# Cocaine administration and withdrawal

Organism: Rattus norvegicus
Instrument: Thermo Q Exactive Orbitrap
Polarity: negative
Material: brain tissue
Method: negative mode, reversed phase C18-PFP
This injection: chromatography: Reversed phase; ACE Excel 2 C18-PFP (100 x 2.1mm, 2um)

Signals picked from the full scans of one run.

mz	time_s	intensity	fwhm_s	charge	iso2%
978.3	366	2.9e4	6	-	-
527.4	366	1.6e4	3	-	-
694.7	366	1.4e4	6	-	-
930.5	366	1.1e4	7	-	-
385.2	366	9.7e3	3	-	-
305.2	366	7.8e3	5	-	-
249.3	366	7.7e3	4	-	-
395.2	366	6.2e3	9	-	-
821.0	366	5.7e3	4	-	-
351.4	366	2.3e4	5	-	-
267.3	366	2.1e4	3	-	-
924.0	366	1.2e4	3	-	-
451.6	366	9.9e3	7	-	-
946.1	366	9.3e3	12	-	-
637.3	366	8.8e3	3	-	-
692.0	366	7.3e3	9	-	-
696.6	366	6.9e3	8	-	-
947.9	366	6.9e3	3	-	-
993.8	366	6.3e3	7	-	-
472.5	366	6.3e3	6	-	-
241.3	366	5.8e3	6	-	-
915.3	367	1.6e4	3	-	-
913.9	367	1.4e4	4	-	-
892.2	367	1.4e4	10	-	-
837.4	367	1.4e4	6	-	-
934.2	367	1.2e4	6	-	-
952.4	367	1.2e4	5	-	-
617.6	367	1.2e4	6	-	-
938.2	367	1.2e4	3	-	-
992.1	367	1.1e4	3	-	-
882.3	367	1.1e4	6	-	-
865.7	367	1.1e4	5	-	-
824.0	367	1.0e4	7	-	-
384.5	367	8.3e3	1	-	-
744.6	367	6.7e3	3	-	-
784.8	367	6.5e3	6	-	-
951.1	367	6.3e3	4	-	-
452.7	367	5.9e3	4	-	-
776.7	367	5.8e3	6	-	-
726.7	367	3.8e4	18	-	-
